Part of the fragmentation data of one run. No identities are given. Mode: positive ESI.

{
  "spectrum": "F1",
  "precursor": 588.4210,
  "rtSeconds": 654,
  "ms2": {"474.3181": 5, "558.0160": 11, "559.0148": 4, "588.4206": 100}
}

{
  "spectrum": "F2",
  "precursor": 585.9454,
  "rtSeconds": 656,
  "ms2": {"558.0145": 100}
}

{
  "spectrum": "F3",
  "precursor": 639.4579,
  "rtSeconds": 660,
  "ms2": {"129.9871": 4, "639.4559": 100}
}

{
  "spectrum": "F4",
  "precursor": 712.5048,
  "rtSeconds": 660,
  "ms2": {"216.9249": 4, "712.5054": 100}
}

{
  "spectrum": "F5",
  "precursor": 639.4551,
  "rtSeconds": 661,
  "ms2": {"129.9898": 3, "639.4577": 100}
}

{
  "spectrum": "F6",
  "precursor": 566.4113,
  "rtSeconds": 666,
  "ms2": {"226.9531": 6, "566.4107": 100}
}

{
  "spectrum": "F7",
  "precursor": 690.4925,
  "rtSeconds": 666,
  "ms2": {"216.9217": 5, "226.9543": 5, "687.4852": 5, "687.7986": 9, "688.1389": 6, "690.4907": 100}
}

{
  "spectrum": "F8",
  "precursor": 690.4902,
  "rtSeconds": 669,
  "ms2": {"216.9216": 3, "687.4647": 4, "687.7932": 3, "690.4926": 100}
}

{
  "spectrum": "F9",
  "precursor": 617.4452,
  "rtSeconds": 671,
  "ms2": {"216.9219": 10, "393.9736": 12, "413.9817": 9, "415.9704": 9, "455.9864": 10, "475.9859": 9, "477.9907": 26, "540.0057": 69, "558.0191": 21, "617.4457": 100}
}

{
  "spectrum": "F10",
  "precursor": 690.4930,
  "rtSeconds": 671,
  "ms2": {"158.9639": 7, "216.9258": 6, "690.4921": 100}
}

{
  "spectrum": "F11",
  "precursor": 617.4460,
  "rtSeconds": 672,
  "ms2": {"331.9554": 15, "393.9717": 22, "413.9733": 18, "415.9724": 17, "455.9871": 14, "475.9979": 31, "477.9911": 33, "540.0049": 81, "558.0134": 36, "617.4434": 100}
}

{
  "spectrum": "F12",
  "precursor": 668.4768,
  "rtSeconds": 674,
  "ms2": {"668.4761": 100, "668.9277": 5}
}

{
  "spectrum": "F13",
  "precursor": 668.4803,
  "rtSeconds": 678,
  "ms2": {"129.9836": 4, "226.9512": 7, "668.4786": 100}
}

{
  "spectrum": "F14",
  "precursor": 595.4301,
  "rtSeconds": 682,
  "ms2": {"129.9902": 5, "158.9645": 4, "216.9283": 4, "255.9396": 3, "595.4325": 100}
}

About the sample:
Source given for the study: food metagenome
Acquired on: maXis
Preparation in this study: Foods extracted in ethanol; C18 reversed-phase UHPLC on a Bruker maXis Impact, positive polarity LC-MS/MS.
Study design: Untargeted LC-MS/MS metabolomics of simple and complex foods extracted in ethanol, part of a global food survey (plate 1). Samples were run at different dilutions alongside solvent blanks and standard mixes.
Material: food
Extract: ethanol
Method: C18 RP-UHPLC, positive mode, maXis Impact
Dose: 10x dilution
Data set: FOOD Project - Plate 1
